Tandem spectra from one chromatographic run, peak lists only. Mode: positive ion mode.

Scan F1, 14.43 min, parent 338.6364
121.1148|14, 135.1281|16, 149.0947|21, 163.1147|17, 263.2449|12, 296.3193|10, 303.3061|85, 304.2485|25, 321.2941|100, 322.2357|25

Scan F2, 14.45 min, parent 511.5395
280.0530|32, 283.0912|74, 327.1782|32, 343.1260|32, 379.1554|23, 449.3602|29, 466.3198|38, 467.1446|36, 493.3871|32, 495.3222|100

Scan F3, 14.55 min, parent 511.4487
256.2358|64, 283.1818|100, 327.1436|33, 377.3453|18, 449.1636|20, 465.2976|17, 467.1853|30, 468.0558|18, 493.3059|38, 495.3588|35

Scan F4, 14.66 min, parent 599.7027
419.2822|42, 432.2574|100, 433.1822|29, 453.4950|25, 467.2470|25, 475.2202|31, 509.3976|23, 515.2217|33, 555.2097|77, 581.3419|70

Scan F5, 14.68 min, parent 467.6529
170.0438|52, 239.0592|80, 259.1087|48, 283.1343|83, 420.8201|40, 421.2301|84, 423.1790|70, 449.2674|61, 451.2636|100, 451.4273|41

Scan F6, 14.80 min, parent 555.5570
225.0899|27, 327.1303|43, 371.1238|42, 453.0698|26, 511.1557|100, 511.2996|40, 512.1279|28, 535.4859|40, 536.3956|36, 537.3154|40

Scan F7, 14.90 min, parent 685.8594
429.3030|40, 444.5219|42, 599.2208|77, 600.3290|37, 623.2419|26, 640.2681|100, 641.4431|62, 666.4575|56, 668.3813|37, 683.4094|88

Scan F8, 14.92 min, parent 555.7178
259.0432|27, 327.1518|47, 357.0818|53, 371.1065|40, 385.7164|29, 511.2307|100, 512.2350|22, 537.3660|59, 550.5827|35, 551.3335|41

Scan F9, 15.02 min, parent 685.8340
321.0220|17, 362.8038|32, 545.2798|19, 555.2433|24, 599.2221|100, 600.4930|30, 640.1961|51, 641.2221|33, 657.0843|20, 667.4905|20

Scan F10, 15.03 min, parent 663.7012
336.1255|10, 449.1568|5, 495.2597|32, 496.2362|22, 549.2832|15, 550.3077|6, 551.2775|100, 552.2902|47, 607.3173|99, 608.3061|31

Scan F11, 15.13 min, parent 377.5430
183.0831|11, 251.1555|50, 252.1532|15, 253.1395|27, 269.2261|11, 283.2046|11, 293.1900|100, 294.1555|22, 297.1874|15, 307.2010|24

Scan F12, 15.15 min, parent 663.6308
336.1206|41, 449.2477|28, 495.2358|26, 496.2308|19, 549.2676|58, 550.2712|14, 551.2726|95, 552.2585|37, 607.3357|100, 608.2933|36

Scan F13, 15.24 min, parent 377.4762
183.1338|14, 251.1784|46, 252.1761|12, 253.1772|16, 269.1868|9, 283.2191|15, 293.1894|100, 294.1916|23, 297.2214|12, 307.2224|14

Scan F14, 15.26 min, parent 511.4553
283.2355|84, 327.1494|62, 343.1033|55, 371.1761|27, 442.1126|29, 465.3539|44, 467.1805|100, 493.1400|28, 493.3782|30, 495.2449|34

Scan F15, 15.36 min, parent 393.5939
199.0732|12, 211.1073|13, 225.0672|10, 251.1702|8, 267.1134|27, 268.1589|100, 269.1672|37, 291.1602|9, 323.2097|15, 335.1887|18

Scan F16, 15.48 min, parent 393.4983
134.1074|7, 211.0655|9, 251.0694|8, 267.1489|25, 268.1357|100, 269.1331|35, 293.1605|8, 323.2271|7, 335.2309|13, 375.3195|10

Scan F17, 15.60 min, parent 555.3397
298.3008|54, 371.1606|82, 387.0054|51, 415.3587|37, 421.1922|35, 427.1509|38, 511.2273|100, 519.7095|52, 537.2609|60, 553.1497|36

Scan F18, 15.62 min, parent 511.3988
256.2659|51, 283.1813|100, 327.1641|60, 343.0744|49, 371.0916|50, 465.4161|67, 466.3066|45, 467.2011|85, 507.3429|38, 509.2594|37

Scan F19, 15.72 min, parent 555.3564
287.0786|28, 313.1901|48, 327.1531|65, 371.2027|36, 429.2426|33, 509.3834|33, 511.1928|100, 536.3924|44, 537.3844|35, 539.3245|38

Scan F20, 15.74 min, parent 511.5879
283.1828|25, 325.2132|100, 369.1492|56, 387.1552|73, 453.2843|13, 467.1624|14, 493.3718|13, 495.0294|15, 495.2426|47, 495.3728|13

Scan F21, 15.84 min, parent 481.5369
239.1292|4, 283.0911|7, 325.1578|21, 326.0437|3, 355.1772|100, 356.1992|23, 435.3603|5, 453.2649|3, 463.3421|4, 465.2971|9

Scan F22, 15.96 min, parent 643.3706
427.1127|31, 449.1645|28, 473.1787|100, 474.2416|42, 475.0531|35, 475.2677|43, 537.2233|27, 555.1611|35, 599.2206|96, 600.2531|26

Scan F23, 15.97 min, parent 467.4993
239.1265|77, 259.1313|41, 283.1482|61, 311.1075|44, 355.0049|59, 405.2327|41, 421.3105|100, 449.3273|67, 450.2600|47, 451.2578|77

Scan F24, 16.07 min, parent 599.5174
362.1467|10, 371.1606|10, 433.2184|84, 459.0186|15, 493.2206|11, 511.1647|10, 555.2710|100, 556.2649|26, 557.2118|12, 581.1482|20

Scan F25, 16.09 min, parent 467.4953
239.0742|100, 259.1609|75, 283.0172|55, 339.0707|46, 354.9907|75, 421.2307|97, 423.1220|85, 449.3253|66, 451.2863|93, 465.1523|48

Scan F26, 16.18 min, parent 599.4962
313.1732|34, 360.9712|25, 415.2262|25, 433.1964|100, 467.2767|26, 511.1783|25, 541.4597|23, 553.4019|24, 555.2276|81, 556.2308|50

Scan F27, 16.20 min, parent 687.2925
196.0432|12, 405.2145|13, 517.3951|25, 599.2179|16, 600.2069|37, 640.2745|100, 641.2716|37, 643.2479|27, 668.2989|26, 685.3766|15

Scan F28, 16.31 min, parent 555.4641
327.1436|25, 332.0359|20, 371.1913|24, 471.2256|17, 493.2449|17, 509.3196|19, 511.3062|100, 537.2578|24, 539.3217|20, 551.4225|18

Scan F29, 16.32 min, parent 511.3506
283.1427|100, 327.2057|57, 343.1447|96, 371.1147|59, 442.1140|48, 465.3102|54, 467.1212|58, 493.0602|48, 495.2993|73, 507.1898|53

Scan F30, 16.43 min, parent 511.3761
283.1556|63, 327.0829|61, 343.0891|56, 371.1001|35, 465.2951|45, 467.2121|79, 487.0541|35, 491.3474|34, 493.4422|87, 495.2778|100

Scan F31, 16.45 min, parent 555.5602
317.1269|26, 327.1292|77, 371.1079|65, 449.2316|43, 494.1187|26, 511.1856|100, 537.2621|29, 539.2279|44, 539.5314|46, 551.2635|52

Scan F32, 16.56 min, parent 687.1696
405.1789|14, 416.9332|14, 555.2373|9, 599.3250|11, 600.2706|28, 640.3108|100, 641.3272|37, 642.2263|11, 643.2550|33, 685.4332|10

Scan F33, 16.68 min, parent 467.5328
239.0878|100, 259.0873|49, 283.1105|62, 298.1819|34, 421.3414|76, 423.1337|69, 426.2971|56, 449.3407|39, 450.3141|61, 451.3057|58

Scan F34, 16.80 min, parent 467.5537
159.0403|35, 239.1009|83, 259.1123|86, 283.1160|100, 311.1246|48, 354.9792|46, 421.2019|79, 423.1839|35, 450.3750|45, 451.1672|47

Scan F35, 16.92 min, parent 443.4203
261.0491|60, 271.1146|28, 275.7466|34, 311.2819|28, 357.0739|100, 357.2180|24, 358.0582|34, 359.0399|27, 375.0018|36, 427.2437|22

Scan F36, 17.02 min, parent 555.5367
327.0611|37, 347.1740|30, 371.1927|34, 387.0526|27, 423.2373|36, 449.2800|39, 469.1078|51, 511.1922|100, 539.1360|41, 539.4584|25

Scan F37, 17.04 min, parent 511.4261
283.1091|100, 284.2917|22, 303.0538|24, 327.1418|50, 343.0956|70, 371.1569|32, 423.1553|29, 467.1984|48, 495.3633|36, 507.3161|32

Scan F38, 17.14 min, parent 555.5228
327.1334|20, 371.1297|25, 387.0895|15, 449.1692|14, 493.1421|28, 511.2005|100, 537.3044|19, 538.3282|19, 539.4180|17, 553.6657|13

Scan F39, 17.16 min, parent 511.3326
257.0377|35, 283.2765|84, 327.1129|73, 343.0903|100, 371.0746|63, 425.0470|55, 467.2505|97, 491.4401|41, 495.2433|36, 507.2718|58

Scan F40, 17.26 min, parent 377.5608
183.1281|12, 197.1280|14, 251.1182|38, 252.1067|13, 253.1554|24, 283.2112|22, 293.1425|100, 294.1392|18, 297.2166|15, 307.1891|28

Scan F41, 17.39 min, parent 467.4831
239.0657|100, 283.0989|85, 311.0897|44, 335.1026|40, 336.1588|37, 339.1631|71, 391.2672|36, 421.2798|72, 434.7303|39, 451.2639|35

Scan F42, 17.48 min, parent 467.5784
239.0646|91, 259.0710|57, 283.1820|67, 335.1368|94, 337.1100|52, 354.9765|59, 421.3775|73, 449.3067|49, 450.3455|78, 451.3246|100

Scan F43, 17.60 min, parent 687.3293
515.4260|23, 555.2747|10, 600.2412|47, 625.2564|15, 640.3210|100, 640.9859|13, 641.2285|27, 643.2683|29, 668.3116|16, 685.2714|14

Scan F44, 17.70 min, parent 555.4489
371.0613|28, 387.0631|81, 449.1201|26, 467.2994|30, 502.8349|26, 509.3386|39, 511.1449|100, 512.2604|27, 535.4532|29, 538.4531|47

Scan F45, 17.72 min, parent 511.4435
283.1820|39, 327.1166|48, 343.1181|53, 371.1636|23, 379.1456|24, 449.1553|24, 467.1835|100, 468.1722|39, 495.1445|23, 498.3973|28

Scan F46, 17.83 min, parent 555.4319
270.2154|28, 311.3637|34, 405.1705|39, 467.2078|47, 511.2042|100, 514.1469|37, 534.7106|29, 535.4832|34, 537.1555|34, 537.4437|67

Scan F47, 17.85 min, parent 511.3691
238.1158|47, 283.1748|51, 327.0982|100, 377.3055|37, 465.2667|46, 467.1969|78, 469.2677|41, 493.3667|74, 495.2884|31, 509.2728|31

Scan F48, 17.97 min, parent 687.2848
547.5000|68, 625.2908|57, 640.1827|77, 640.3994|43, 641.3112|44, 643.2896|100, 667.1593|38, 668.3297|62, 669.2040|60, 685.3097|53

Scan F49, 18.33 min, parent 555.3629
405.1713|27, 423.1277|24, 455.1956|27, 456.1200|31, 511.2369|100, 524.0219|27, 525.0803|29, 533.3981|25, 536.1399|23, 536.3404|22

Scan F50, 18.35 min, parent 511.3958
379.1574|29, 449.0717|32, 458.5532|39, 467.1498|100, 468.2627|29, 471.2148|33, 490.5335|36, 493.0193|51, 494.7141|36, 495.3425|36

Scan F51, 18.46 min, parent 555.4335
361.9745|65, 362.8389|100, 449.2178|88, 467.1320|88, 511.0866|92, 511.2682|82, 513.0601|87, 530.3082|98, 538.8296|67, 552.7219|78

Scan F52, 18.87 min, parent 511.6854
466.8654|70, 467.2102|89, 469.9171|100, 486.8990|85, 488.3077|77, 489.1287|76, 491.6527|84, 493.4143|74, 501.0295|63, 502.6703|64

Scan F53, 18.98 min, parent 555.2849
362.9417|28, 379.0843|26, 491.9335|31, 509.0896|29, 511.2115|100, 517.1302|25, 537.2017|28, 546.0732|36, 547.1484|36, 552.7145|26

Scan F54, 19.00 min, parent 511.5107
450.1505|55, 464.9763|79, 467.1932|93, 470.0648|95, 478.9975|53, 493.2888|96, 494.2389|100, 502.4694|63, 503.4830|53, 504.8887|60

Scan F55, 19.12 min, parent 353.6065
165.0487|65, 214.9456|100, 215.9716|10, 216.9363|25, 285.0023|87, 285.9934|12, 287.0004|22, 311.0134|6, 320.9808|21, 322.9739|8

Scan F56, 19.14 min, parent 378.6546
145.0833|50, 159.1022|76, 170.9632|48, 199.0946|68, 211.1912|47, 239.0655|47, 251.1850|56, 253.1653|77, 295.1773|85, 309.2291|100

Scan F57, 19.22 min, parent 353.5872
165.0581|48, 166.0556|4, 214.9484|100, 215.9677|10, 216.9673|23, 284.9935|76, 285.9814|13, 286.9988|16, 320.9721|23, 322.0790|4

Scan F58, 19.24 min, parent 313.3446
109.0337|100, 183.1773|20, 213.0216|28, 220.1156|36, 239.1750|40, 244.0844|19, 258.2982|20, 261.3034|35, 270.9635|28, 295.8393|30

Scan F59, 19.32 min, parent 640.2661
196.0869|100, 214.0438|19, 427.3005|26, 527.0165|27, 527.2664|24, 612.2783|17, 621.2628|17, 622.2120|46, 623.3712|13, 638.7094|13

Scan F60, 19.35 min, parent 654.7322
196.1140|93, 210.1008|94, 214.1291|76, 228.0874|55, 408.9599|34, 427.1924|67, 440.9886|39, 541.1892|81, 541.4197|58, 626.2655|100

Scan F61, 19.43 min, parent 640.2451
186.0847|72, 384.1783|100, 528.0790|10, 622.3240|5, 625.7178|85

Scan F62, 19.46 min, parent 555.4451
408.7045|4, 414.3969|100, 438.8639|8, 511.1467|37, 522.3772|3

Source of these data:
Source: Fungi
Mass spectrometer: amaZon X
Preparation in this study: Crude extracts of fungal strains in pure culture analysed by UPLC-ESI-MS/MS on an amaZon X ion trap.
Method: UPLC-ESI-MS/MS, amaZon X
Material: crude extract of pure fungal culture
Setting: root endosphere isolate
Study: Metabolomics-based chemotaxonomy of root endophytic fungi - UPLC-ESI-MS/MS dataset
